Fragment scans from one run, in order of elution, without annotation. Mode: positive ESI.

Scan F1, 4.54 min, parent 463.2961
|mz|height|
|:---|:---|
|107.090|32|
|121.105|60|
|145.113|32|
|172.108|31|
|211.162|34|
|228.198|34|
|237.167|40|
|241.175|32|
|288.034|31|
|293.266|33|
|303.924|34|
|310.031|33|
|319.258|89|
|333.931|31|
|337.269|73|
|355.222|32|
|412.303|100|
|429.950|31|

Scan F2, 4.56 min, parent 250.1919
|mz|height|
|:---|:---|
|107.055|20|
|109.106|30|
|123.016|28|
|134.946|30|
|143.094|14|
|153.971|32|
|154.914|20|
|158.936|33|
|176.944|28|
|184.884|14|
|198.940|48|
|204.112|21|
|216.839|10|
|216.953|18|
|226.158|29|
|232.956|20|
|232.984|44|
|234.957|100|

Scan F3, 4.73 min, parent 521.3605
|mz|height|
|:---|:---|
|156.110|35|
|205.143|38|
|231.133|33|
|265.112|27|
|321.037|32|
|323.187|37|
|341.837|32|
|347.239|27|
|354.873|28|
|402.024|35|
|408.353|34|
|410.981|28|
|413.288|32|
|433.245|30|
|504.261|28|
|505.258|31|
|519.256|35|
|521.363|100|

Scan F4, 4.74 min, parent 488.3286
|mz|height|
|:---|:---|
|134.101|13|
|145.134|10|
|146.080|10|
|184.086|8|
|259.128|10|
|260.116|9|
|315.869|9|
|332.874|9|
|347.877|9|
|351.921|9|
|396.392|9|
|399.947|10|
|413.290|10|
|422.835|9|
|428.877|12|
|446.886|10|
|485.786|9|
|488.326|100|

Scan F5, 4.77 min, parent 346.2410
|mz|height|
|:---|:---|
|102.058|33|
|116.076|25|
|143.094|18|
|155.097|16|
|158.119|16|
|172.145|18|
|174.082|33|
|188.138|44|
|214.131|15|
|214.166|15|
|222.777|17|
|230.154|100|
|231.156|28|
|234.971|18|
|258.901|19|
|286.216|15|
|288.909|16|
|298.873|17|

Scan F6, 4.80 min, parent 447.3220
|mz|height|
|:---|:---|
|213.174|14|
|223.166|14|
|227.009|15|
|233.141|17|
|238.966|19|
|294.911|14|
|306.090|20|
|319.260|21|
|332.042|20|
|335.226|16|
|337.263|15|
|340.900|15|
|342.839|22|
|347.228|15|
|379.210|19|
|384.894|23|
|413.766|14|
|447.318|100|

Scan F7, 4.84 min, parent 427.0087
|mz|height|
|:---|:---|
|110.073|9|
|175.942|13|
|216.008|11|
|237.983|11|
|251.076|11|
|252.191|10|
|281.307|9|
|331.194|9|
|351.939|10|
|353.940|31|
|355.939|17|
|407.002|19|
|408.005|16|
|409.001|31|
|410.994|22|
|411.054|9|
|425.013|68|
|427.010|100|

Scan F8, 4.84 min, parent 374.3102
|mz|height|
|:---|:---|
|85.034|84|
|96.049|60|
|109.104|63|
|116.936|68|
|137.101|95|
|154.088|67|
|172.147|100|
|177.166|75|
|192.067|75|
|202.118|81|
|205.140|68|
|207.140|79|
|214.035|70|
|245.918|95|
|297.244|75|
|298.023|68|
|298.233|74|
|314.921|95|

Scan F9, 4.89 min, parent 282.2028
|mz|height|
|:---|:---|
|93.077|36|
|139.079|39|
|142.960|36|
|170.972|29|
|176.896|24|
|179.980|34|
|184.123|100|
|185.132|32|
|186.906|28|
|196.119|29|
|200.088|37|
|206.062|42|
|207.066|28|
|210.136|32|
|216.965|28|
|219.135|29|
|232.983|27|
|282.206|30|

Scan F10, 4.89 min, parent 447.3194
|mz|height|
|:---|:---|
|159.124|28|
|161.129|24|
|166.101|33|
|170.124|29|
|195.086|32|
|213.081|25|
|237.173|26|
|265.161|27|
|306.229|29|
|337.264|25|
|350.797|28|
|351.894|32|
|355.263|25|
|358.900|28|
|373.868|26|
|430.193|25|
|445.305|33|
|447.314|100|

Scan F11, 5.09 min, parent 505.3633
|mz|height|
|:---|:---|
|101.036|7|
|142.034|6|
|158.104|6|
|244.213|7|
|250.187|6|
|251.180|6|
|265.151|7|
|270.107|7|
|271.089|6|
|275.135|6|
|376.254|8|
|439.073|10|
|441.182|7|
|443.032|7|
|451.443|6|
|455.248|7|
|486.275|10|
|505.364|100|

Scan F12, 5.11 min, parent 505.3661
|mz|height|
|:---|:---|
|208.012|5|
|208.961|4|
|224.983|4|
|237.176|4|
|260.055|4|
|261.132|5|
|284.132|4|
|301.673|4|
|333.033|5|
|333.117|4|
|338.266|4|
|361.075|4|
|432.877|4|
|448.364|4|
|461.063|4|
|484.256|4|
|491.113|4|
|505.364|100|

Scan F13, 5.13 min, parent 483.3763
|mz|height|
|:---|:---|
|152.071|41|
|159.129|46|
|187.162|43|
|227.163|62|
|246.927|39|
|249.175|41|
|250.153|59|
|277.206|39|
|319.267|40|
|320.260|58|
|337.270|82|
|338.276|42|
|408.241|40|
|412.309|100|
|412.350|65|
|413.303|83|
|413.430|45|
|430.317|41|

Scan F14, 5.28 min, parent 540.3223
|mz|height|
|:---|:---|
|94.072|22|
|95.020|31|
|135.129|33|
|203.104|22|
|216.140|34|
|242.952|21|
|245.232|23|
|249.071|26|
|262.065|23|
|262.264|100|
|267.103|23|
|280.269|22|
|286.209|25|
|349.706|25|
|388.852|23|
|389.987|26|
|429.847|23|
|483.210|22|

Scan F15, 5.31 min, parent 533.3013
|mz|height|
|:---|:---|
|131.097|29|
|147.119|26|
|195.119|26|
|216.069|35|
|242.118|26|
|250.204|29|
|257.919|25|
|296.130|24|
|317.023|24|
|331.223|30|
|360.251|26|
|367.224|24|
|442.965|24|
|454.284|24|
|462.428|28|
|471.036|25|
|496.203|30|
|533.309|100|

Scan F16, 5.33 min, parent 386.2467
|mz|height|
|:---|:---|
|100.096|37|
|107.088|37|
|121.066|38|
|133.073|34|
|150.111|34|
|155.095|39|
|175.095|40|
|183.080|87|
|185.076|33|
|193.137|33|
|201.091|75|
|217.007|37|
|219.102|100|
|237.114|49|
|258.114|35|
|291.119|32|
|328.869|38|
|367.194|33|

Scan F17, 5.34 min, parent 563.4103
|mz|height|
|:---|:---|
|180.125|9|
|189.094|10|
|226.964|10|
|228.942|9|
|283.034|15|
|283.089|12|
|294.952|10|
|302.251|9|
|303.117|9|
|315.851|9|
|357.175|11|
|363.219|9|
|396.848|9|
|424.216|14|
|460.986|10|
|546.182|10|
|560.552|9|
|563.410|100|

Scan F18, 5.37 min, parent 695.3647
|mz|height|
|:---|:---|
|145.053|11|
|197.051|12|
|244.213|10|
|283.223|10|
|313.373|12|
|349.096|13|
|365.221|11|
|418.011|11|
|426.022|10|
|435.282|12|
|524.269|12|
|547.015|11|
|562.320|11|
|609.930|10|
|617.954|11|
|643.527|13|
|692.478|10|
|695.368|100|

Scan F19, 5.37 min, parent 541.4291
|mz|height|
|:---|:---|
|91.054|26|
|115.026|25|
|117.098|48|
|131.103|28|
|149.140|23|
|243.030|23|
|247.105|23|
|262.272|100|
|263.139|21|
|315.176|22|
|317.126|28|
|398.424|24|
|418.924|25|
|455.940|29|
|456.816|21|
|459.983|25|
|467.105|24|
|535.204|21|

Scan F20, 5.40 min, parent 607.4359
|mz|height|
|:---|:---|
|135.062|42|
|137.101|43|
|154.088|54|
|209.136|43|
|301.929|51|
|381.197|54|
|390.903|43|
|391.222|54|
|393.217|44|
|435.889|48|
|470.013|45|
|481.099|45|
|485.075|46|
|495.224|40|
|499.312|44|
|526.829|48|
|605.421|46|
|607.442|100|

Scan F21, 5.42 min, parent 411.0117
|mz|height|
|:---|:---|
|110.962|16|
|119.094|17|
|143.101|16|
|156.028|18|
|184.086|15|
|213.084|16|
|244.883|18|
|264.294|16|
|301.089|20|
|331.883|17|
|336.723|16|
|351.936|16|
|351.970|20|
|353.937|53|
|355.939|19|
|377.058|18|
|409.012|95|
|411.014|100|

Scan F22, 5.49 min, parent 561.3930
|mz|height|
|:---|:---|
|117.102|66|
|178.071|62|
|184.076|65|
|262.900|65|
|275.142|84|
|283.032|96|
|284.042|66|
|328.238|71|
|361.155|66|
|362.336|81|
|365.248|100|
|411.804|63|
|413.082|66|
|413.899|76|
|430.817|65|
|480.108|68|
|529.743|69|
|561.394|100|

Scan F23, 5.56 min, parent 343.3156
|mz|height|
|:---|:---|
|110.979|18|
|112.997|22|
|129.112|21|
|137.066|22|
|145.910|17|
|183.185|19|
|185.103|19|
|195.108|16|
|201.030|23|
|206.073|20|
|225.130|17|
|229.995|20|
|239.160|18|
|240.246|100|
|241.236|24|
|241.256|30|
|254.932|22|
|294.197|16|

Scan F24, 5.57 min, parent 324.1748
|mz|height|
|:---|:---|
|108.028|61|
|109.006|54|
|111.048|60|
|126.042|62|
|187.072|52|
|194.106|61|
|205.100|55|
|215.107|54|
|218.116|56|
|262.269|100|
|263.285|55|
|264.280|83|
|264.983|55|
|282.183|59|
|282.919|57|
|285.297|66|
|304.105|54|
|317.179|54|

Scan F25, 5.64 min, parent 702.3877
|mz|height|
|:---|:---|
|163.154|15|
|243.235|13|
|245.242|19|
|261.046|26|
|262.266|100|
|263.273|13|
|271.070|13|
|279.983|12|
|280.283|25|
|356.171|13|
|417.015|16|
|437.220|23|
|438.223|14|
|573.076|14|
|633.037|15|
|699.401|70|
|699.462|23|
|700.400|33|

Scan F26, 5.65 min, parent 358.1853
|mz|height|
|:---|:---|
|127.119|32|
|139.082|34|
|156.045|76|
|159.007|46|
|177.042|32|
|183.047|43|
|191.044|57|
|194.103|36|
|195.117|85|
|219.076|37|
|228.065|51|
|229.074|36|
|237.072|34|
|275.132|93|
|277.149|100|
|293.069|55|
|311.086|66|
|335.211|37|

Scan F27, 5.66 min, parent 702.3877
|mz|height|
|:---|:---|
|163.078|13|
|183.121|13|
|205.183|16|
|262.265|26|
|264.290|13|
|280.283|20|
|359.670|14|
|367.217|14|
|425.328|14|
|427.452|16|
|437.223|24|
|439.232|14|
|449.237|18|
|469.771|19|
|524.019|15|
|554.845|14|
|699.392|100|
|700.401|61|

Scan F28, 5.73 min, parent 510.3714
|mz|height|
|:---|:---|
|104.117|72|
|119.093|66|
|133.102|45|
|159.121|47|
|163.163|45|
|173.141|100|
|203.152|52|
|213.174|69|
|229.211|44|
|231.218|43|
|239.198|47|
|259.221|44|
|277.136|44|
|347.402|59|
|356.171|47|
|357.374|47|
|424.757|46|
|510.369|81|

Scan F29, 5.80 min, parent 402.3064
|mz|height|
|:---|:---|
|102.062|16|
|132.078|21|
|133.050|17|
|164.931|16|
|174.054|20|
|174.085|63|
|181.039|18|
|187.028|17|
|230.151|100|
|231.163|29|
|254.875|18|
|286.216|59|
|287.223|19|
|289.177|17|
|314.982|20|
|319.914|17|
|342.288|32|
|376.061|20|

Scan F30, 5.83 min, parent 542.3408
|mz|height|
|:---|:---|
|109.031|15|
|146.986|15|
|147.042|17|
|150.976|15|
|157.109|19|
|184.083|30|
|230.789|15|
|235.142|16|
|258.123|15|
|264.284|100|
|265.282|40|
|275.133|15|
|277.160|27|
|282.299|20|
|314.141|19|
|361.166|18|
|432.078|18|
|437.099|15|

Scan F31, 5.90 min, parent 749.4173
|mz|height|
|:---|:---|
|159.036|20|
|243.955|23|
|273.036|20|
|274.087|20|
|293.082|21|
|321.076|32|
|331.274|30|
|375.216|24|
|381.228|22|
|407.317|25|
|437.215|73|
|453.207|22|
|492.866|23|
|614.199|22|
|652.144|20|
|681.491|24|
|688.962|20|
|749.417|100|

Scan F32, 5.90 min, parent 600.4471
|mz|height|
|:---|:---|
|104.114|23|
|123.082|23|
|151.039|21|
|159.008|20|
|244.917|20|
|321.201|24|
|335.213|23|
|370.187|22|
|394.252|20|
|451.095|23|
|460.798|20|
|484.493|23|
|529.794|22|
|533.297|29|
|549.896|22|
|582.435|100|
|583.446|25|
|584.442|22|

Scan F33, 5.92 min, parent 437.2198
|mz|height|
|:---|:---|
|157.104|23|
|161.138|27|
|201.064|28|
|203.152|28|
|222.121|24|
|233.047|25|
|235.139|25|
|237.081|26|
|251.063|26|
|255.947|23|
|257.015|29|
|303.151|24|
|320.962|24|
|321.058|24|
|353.854|24|
|423.142|30|
|435.276|28|
|437.217|100|

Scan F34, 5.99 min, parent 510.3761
|mz|height|
|:---|:---|
|95.102|48|
|104.112|100|
|119.093|42|
|121.104|45|
|131.094|42|
|132.106|53|
|133.110|46|
|149.142|41|
|157.099|40|
|171.125|64|
|190.078|43|
|194.109|39|
|229.213|59|
|257.208|68|
|351.842|51|
|358.184|41|
|407.193|42|
|510.377|97|

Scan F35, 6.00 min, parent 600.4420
|mz|height|
|:---|:---|
|104.114|29|
|105.116|14|
|117.857|15|
|184.094|15|
|223.145|12|
|289.174|13|
|322.100|13|
|335.111|12|
|337.195|14|
|339.116|14|
|375.706|16|
|414.900|14|
|424.323|12|
|438.248|13|
|469.314|16|
|582.433|100|
|583.441|52|
|584.441|18|

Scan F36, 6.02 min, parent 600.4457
|mz|height|
|:---|:---|
|104.112|27|
|193.018|17|
|205.080|18|
|279.068|27|
|305.192|30|
|310.076|19|
|318.194|16|
|346.175|21|
|372.745|21|
|424.191|19|
|426.823|18|
|537.781|17|
|582.438|100|
|582.522|21|
|583.435|66|
|584.439|40|
|597.953|18|
|600.451|17|

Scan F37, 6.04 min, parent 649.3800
|mz|height|
|:---|:---|
|151.086|11|
|161.139|11|
|179.156|10|
|219.211|10|
|253.162|10|
|300.240|12|
|321.080|10|
|340.279|12|
|358.184|11|
|368.072|10|
|376.258|10|
|404.070|10|
|437.225|22|
|446.285|10|
|480.152|10|
|541.480|9|
|561.386|11|
|649.375|100|

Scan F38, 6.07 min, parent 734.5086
|mz|height|
|:---|:---|
|117.100|6|
|163.162|7|
|277.090|9|
|319.125|7|
|334.182|7|
|335.406|8|
|350.194|7|
|358.197|7|
|415.216|7|
|419.245|7|
|428.894|7|
|437.218|100|
|438.224|35|
|453.191|11|
|477.778|7|
|481.038|7|
|509.104|7|
|511.266|7|

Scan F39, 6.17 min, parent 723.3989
|mz|height|
|:---|:---|
|91.058|22|
|121.112|30|
|185.149|23|
|187.123|33|
|211.156|25|
|227.165|25|
|227.186|24|
|251.073|25|
|317.239|24|
|383.190|35|
|383.220|28|
|383.696|33|
|384.195|25|
|407.222|26|
|467.118|25|
|641.363|23|
|721.516|23|
|723.405|100|

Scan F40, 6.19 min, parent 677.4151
|mz|height|
|:---|:---|
|127.047|20|
|145.055|50|
|149.136|26|
|162.146|21|
|163.071|54|
|163.159|23|
|190.147|21|
|216.197|22|
|243.226|88|
|244.228|23|
|261.236|100|
|262.234|25|
|335.179|19|
|353.288|42|
|413.280|27|
|455.157|22|
|565.298|26|
|675.392|87|

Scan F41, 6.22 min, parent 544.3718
|mz|height|
|:---|:---|
|60.938|9|
|104.114|37|
|105.114|9|
|159.094|9|
|166.078|9|
|171.986|9|
|184.084|100|
|205.055|9|
|247.149|9|
|260.190|9|
|279.165|10|
|280.207|10|
|310.185|10|
|358.150|9|
|374.931|9|
|375.178|9|
|381.197|11|
|407.181|9|

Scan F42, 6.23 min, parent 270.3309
|mz|height|
|:---|:---|
|48.014|11|
|98.962|13|
|104.110|11|
|110.979|11|
|123.083|12|
|144.100|12|
|144.978|13|
|147.028|11|
|158.200|100|
|162.981|13|
|165.148|12|
|178.015|14|
|178.930|13|
|201.091|14|
|202.939|12|
|211.110|12|
|217.042|11|
|270.330|73|

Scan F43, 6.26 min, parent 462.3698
|mz|height|
|:---|:---|
|104.112|100|
|104.141|29|
|105.069|21|
|118.957|24|
|119.090|23|
|132.107|40|
|161.134|23|
|193.101|22|
|280.173|25|
|285.248|23|
|293.150|21|
|320.908|23|
|325.291|21|
|331.238|26|
|401.186|21|
|403.226|21|
|411.728|25|
|462.374|62|

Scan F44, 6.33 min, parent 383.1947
|mz|height|
|:---|:---|
|91.060|21|
|138.076|25|
|147.037|21|
|156.044|52|
|158.881|23|
|159.005|23|
|209.119|22|
|219.064|22|
|221.133|35|
|228.069|40|
|249.109|23|
|302.166|100|
|303.177|22|
|311.079|28|
|326.121|23|
|345.128|21|
|367.221|29|
|383.198|68|

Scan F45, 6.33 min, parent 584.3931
|mz|height|
|:---|:---|
|170.080|9|
|197.112|9|
|205.123|8|
|242.291|15|
|258.120|9|
|277.146|9|
|289.169|9|
|332.707|11|
|353.214|10|
|383.178|10|
|388.303|10|
|434.693|9|
|481.292|12|
|525.313|100|
|526.320|27|
|526.371|10|
|528.352|18|
|533.235|9|

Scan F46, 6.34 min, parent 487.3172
|mz|height|
|:---|:---|
|136.133|18|
|137.110|18|
|149.106|18|
|182.067|17|
|185.054|19|
|195.011|20|
|219.064|16|
|228.277|16|
|235.151|16|
|289.048|21|
|310.182|17|
|373.260|19|
|379.008|17|
|402.675|16|
|429.245|17|
|430.900|20|
|431.291|20|
|487.318|100|

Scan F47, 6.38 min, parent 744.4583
|mz|height|
|:---|:---|
|107.092|44|
|141.077|44|
|159.128|75|
|175.120|62|
|175.164|55|
|181.109|51|
|183.140|46|
|187.128|45|
|269.233|60|
|293.238|73|
|311.248|72|
|383.196|100|
|383.704|73|
|384.197|94|
|384.695|75|
|485.159|50|
|584.347|46|
|666.372|72|

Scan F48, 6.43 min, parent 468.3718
|mz|height|
|:---|:---|
|95.092|28|
|104.113|31|
|109.112|32|
|123.124|32|
|159.011|32|
|193.203|32|
|211.210|44|
|286.266|39|
|304.279|30|
|306.296|35|
|310.076|30|
|351.241|30|
|366.931|33|
|390.164|36|
|405.275|31|
|406.333|30|
|429.282|37|
|468.374|100|

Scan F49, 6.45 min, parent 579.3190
|mz|height|
|:---|:---|
|98.101|21|
|141.023|19|
|196.085|28|
|198.984|23|
|203.189|37|
|231.034|20|
|301.169|27|
|311.245|21|
|341.070|21|
|342.073|31|
|351.249|20|
|352.216|21|
|353.286|100|
|450.783|24|
|513.357|21|
|525.304|27|
|576.409|29|
|577.428|27|

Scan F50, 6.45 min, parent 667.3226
|mz|height|
|:---|:---|
|97.040|31|
|104.110|56|
|112.076|33|
|193.098|35|
|277.160|43|
|283.041|67|
|321.265|27|
|367.183|28|
|389.327|25|
|425.312|30|
|434.672|29|
|487.270|38|
|513.244|26|
|523.231|28|
|525.308|28|
|529.331|31|
|537.354|30|
|667.323|100|

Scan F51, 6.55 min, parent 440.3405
|mz|height|
|:---|:---|
|98.990|39|
|103.063|18|
|108.028|20|
|142.033|21|
|144.181|17|
|155.017|44|
|162.108|19|
|168.073|20|
|182.067|31|
|251.101|20|
|257.324|19|
|266.299|100|
|267.303|24|
|313.285|39|
|346.272|26|
|361.151|20|
|364.284|26|
|402.305|18|

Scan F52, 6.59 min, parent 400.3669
|mz|height|
|:---|:---|
|109.105|30|
|117.087|21|
|119.105|32|
|123.087|26|
|123.127|21|
|134.993|25|
|135.092|22|
|159.012|23|
|171.094|24|
|175.130|24|
|184.116|26|
|194.131|29|
|235.185|22|
|255.136|24|
|296.313|100|
|297.322|41|
|317.225|22|
|345.213|25|

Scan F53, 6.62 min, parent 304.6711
|mz|height|
|:---|:---|
|107.099|76|
|118.929|71|
|133.072|74|
|139.049|89|
|145.122|74|
|149.040|77|
|157.082|73|
|165.020|89|
|175.116|71|
|184.082|100|
|192.977|71|
|201.061|73|
|223.080|81|
|243.294|71|
|245.088|70|
|245.138|84|
|263.144|74|
|280.095|99|

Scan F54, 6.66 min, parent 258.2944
|mz|height|
|:---|:---|
|104.113|100|
|110.979|28|
|112.998|62|
|118.927|89|
|125.008|67|
|136.937|55|
|154.955|48|
|158.983|29|
|162.954|31|
|163.065|29|
|180.968|42|
|184.087|28|
|184.979|29|
|186.139|30|
|192.968|58|
|198.981|49|
|211.127|37|
|252.966|34|

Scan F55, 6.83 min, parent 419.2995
|mz|height|
|:---|:---|
|89.063|13|
|97.104|14|
|104.115|24|
|107.090|15|
|139.079|14|
|146.995|14|
|156.083|14|
|222.032|14|
|237.007|15|
|270.186|15|
|281.137|17|
|293.152|27|
|307.125|17|
|309.019|14|
|387.272|13|
|402.355|14|
|417.206|15|
|419.300|100|

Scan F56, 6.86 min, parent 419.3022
|mz|height|
|:---|:---|
|144.076|7|
|146.986|13|
|203.030|7|
|203.056|23|
|221.067|15|
|273.184|7|
|307.129|7|
|312.915|7|
|321.162|37|
|329.910|7|
|359.953|7|
|361.862|6|
|369.268|8|
|390.329|7|
|402.323|8|
|417.283|7|
|417.799|7|
|419.298|100|

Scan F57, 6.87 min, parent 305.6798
|mz|height|
|:---|:---|
|104.118|34|
|113.000|40|
|130.035|36|
|139.039|44|
|149.040|71|
|158.041|39|
|159.133|41|
|162.959|34|
|177.176|67|
|180.972|37|
|184.087|100|
|200.974|39|
|209.087|42|
|225.178|52|
|228.989|37|
|252.902|37|
|296.071|36|
|298.089|42|

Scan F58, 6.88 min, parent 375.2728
|mz|height|
|:---|:---|
|105.081|42|
|119.094|30|
|127.121|35|
|166.109|36|
|169.033|32|
|170.083|38|
|192.153|37|
|205.020|41|
|221.072|31|
|223.077|36|
|229.162|30|
|237.139|43|
|240.162|33|
|241.153|31|
|281.200|31|
|341.190|29|
|353.251|37|
|375.268|100|

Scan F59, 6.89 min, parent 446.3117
|mz|height|
|:---|:---|
|109.071|28|
|122.988|28|
|127.047|26|
|162.080|28|
|186.060|27|
|190.144|26|
|233.208|24|
|266.118|25|
|276.140|24|
|283.277|25|
|318.140|30|
|365.179|26|
|398.291|42|
|419.192|41|
|421.212|27|
|443.345|27|
|444.346|35|
|446.313|100|

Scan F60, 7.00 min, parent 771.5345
|mz|height|
|:---|:---|
|90.974|15|
|135.055|17|
|177.121|18|
|233.132|18|
|321.190|15|
|347.209|14|
|368.954|15|
|375.270|16|
|419.208|15|
|422.279|15|
|473.896|15|
|594.044|19|
|617.682|14|
|640.400|14|
|660.476|14|
|692.174|14|
|767.533|13|
|771.530|100|

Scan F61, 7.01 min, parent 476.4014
|mz|height|
|:---|:---|
|95.090|38|
|101.100|45|
|107.059|47|
|145.110|37|
|161.025|35|
|177.002|64|
|217.203|41|
|227.066|36|
|247.252|43|
|263.152|37|
|308.312|50|
|339.306|56|
|359.062|38|
|379.004|38|
|398.738|34|
|417.235|38|
|473.377|100|
|476.398|38|

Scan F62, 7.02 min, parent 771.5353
|mz|height|
|:---|:---|
|104.112|12|
|107.976|13|
|177.124|10|
|225.055|12|
|228.147|10|
|231.206|17|
|279.178|11|
|294.338|10|
|315.317|10|
|322.315|13|
|349.167|11|
|349.204|10|
|363.318|10|
|373.230|10|
|506.328|10|
|570.316|10|
|596.195|10|
|771.537|100|

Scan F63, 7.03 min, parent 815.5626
|mz|height|
|:---|:---|
|104.112|13|
|159.124|15|
|177.121|14|
|184.084|15|
|274.228|12|
|334.168|13|
|357.239|12|
|389.260|14|
|456.234|13|
|461.358|13|
|462.312|15|
|464.210|15|
|469.198|14|
|522.730|15|
|639.277|13|
|677.942|17|
|797.593|13|
|815.554|100|

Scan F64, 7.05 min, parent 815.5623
|mz|height|
|:---|:---|
|104.114|40|
|377.193|26|
|385.226|26|
|392.349|26|
|417.369|27|
|419.213|43|
|420.355|39|
|421.282|41|
|446.302|26|
|457.157|28|
|457.242|26|
|461.465|28|
|491.312|28|
|561.235|32|
|578.852|31|
|796.464|29|
|811.569|28|
|815.570|100|

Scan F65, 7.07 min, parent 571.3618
|mz|height|
|:---|:---|
|104.114|20|
|121.029|12|
|133.094|24|
|145.070|12|
|147.090|12|
|158.121|13|
|163.118|12|
|184.081|25|
|291.247|16|
|293.191|38|
|294.190|24|
|301.159|100|
|302.162|27|
|309.204|12|
|346.972|12|
|492.910|12|
|527.291|12|
|569.356|17|

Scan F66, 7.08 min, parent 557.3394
|mz|height|
|:---|:---|
|104.116|26|
|111.121|24|
|125.109|22|
|195.014|25|
|251.116|22|
|270.331|75|
|277.233|23|
|279.140|35|
|279.179|34|
|279.213|24|
|284.243|32|
|286.325|25|
|301.159|100|
|381.271|24|
|394.145|26|
|410.869|23|
|428.874|28|
|494.830|27|

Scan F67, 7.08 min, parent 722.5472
|mz|height|
|:---|:---|
|89.069|91|
|121.070|68|
|133.096|100|
|237.161|64|
|270.326|70|
|281.164|72|
|291.250|93|
|319.192|64|
|340.992|62|
|375.271|71|
|383.981|61|
|388.283|67|
|419.218|67|
|448.320|94|
|473.199|62|
|603.420|62|
|666.418|67|
|698.793|64|

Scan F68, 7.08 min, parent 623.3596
|mz|height|
|:---|:---|
|141.105|37|
|149.106|38|
|184.082|44|
|186.031|36|
|270.335|72|
|283.039|100|
|301.158|50|
|348.145|37|
|349.200|60|
|350.200|51|
|436.088|40|
|461.292|41|
|482.348|40|
|504.869|43|
|565.255|40|
|621.393|47|
|621.458|42|
|623.355|66|

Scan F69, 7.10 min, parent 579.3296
|mz|height|
|:---|:---|
|165.106|12|
|174.122|13|
|184.084|11|
|198.998|12|
|231.031|11|
|246.090|11|
|270.332|24|
|284.877|11|
|295.183|12|
|301.157|100|
|302.159|16|
|305.238|14|
|315.218|11|
|349.201|11|
|365.225|11|
|534.357|11|
|576.462|16|
|577.391|13|

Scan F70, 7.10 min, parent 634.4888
|mz|height|
|:---|:---|
|133.095|62|
|177.116|41|
|191.122|28|
|193.133|26|
|195.108|30|
|247.220|35|
|248.217|26|
|269.058|30|
|270.331|100|
|271.334|46|
|286.340|26|
|291.249|38|
|291.293|29|
|293.181|28|
|293.257|29|
|315.232|28|
|365.223|26|
|562.221|28|

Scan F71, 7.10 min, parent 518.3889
|mz|height|
|:---|:---|
|50.004|19|
|104.113|19|
|125.029|20|
|146.992|28|
|147.126|19|
|181.039|18|
|297.343|17|
|303.300|17|
|316.201|19|
|328.909|19|
|351.245|18|
|416.223|19|
|457.293|61|
|459.314|100|
|460.310|36|
|461.287|18|
|464.279|17|
|516.881|28|

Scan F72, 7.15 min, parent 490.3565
|mz|height|
|:---|:---|
|146.002|23|
|177.002|62|
|195.014|25|
|207.080|17|
|315.681|18|
|365.323|20|
|367.341|41|
|384.230|17|
|427.284|20|
|429.295|49|
|437.207|29|
|445.292|90|
|446.289|36|
|447.307|100|
|448.309|29|
|449.330|26|
|487.395|35|
|488.391|37|

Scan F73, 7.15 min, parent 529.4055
|mz|height|
|:---|:---|
|140.025|34|
|147.088|76|
|149.115|31|
|165.099|65|
|173.028|57|
|185.087|32|
|186.085|33|
|204.050|33|
|252.146|34|
|267.295|35|
|281.194|34|
|291.252|32|
|341.327|100|
|342.329|37|
|355.331|31|
|366.237|37|
|401.358|35|
|447.322|33|

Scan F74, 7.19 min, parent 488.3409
|mz|height|
|:---|:---|
|120.972|15|
|146.002|10|
|164.017|6|
|166.093|7|
|177.001|69|
|195.015|9|
|228.271|9|
|273.171|7|
|313.348|9|
|319.246|7|
|367.340|10|
|401.302|7|
|428.290|7|
|429.277|9|
|445.293|100|
|446.297|28|
|447.312|22|
|448.322|12|

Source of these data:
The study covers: Acropora, Porites
Acquired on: maXis
Preparation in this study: Tissue discs extracted in 70% methanol/30% water; Bruker maXis qTOF, water-acetonitrile gradient with 0.1% formic acid, 0.5 ml/min, positive mode data-dependent MS/MS.
Method: maXis qTOF positive mode
Setting: Starbuck island
Material: coral or algae tissue disc
Transect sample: A
Extract: 70% methanol
Dataset: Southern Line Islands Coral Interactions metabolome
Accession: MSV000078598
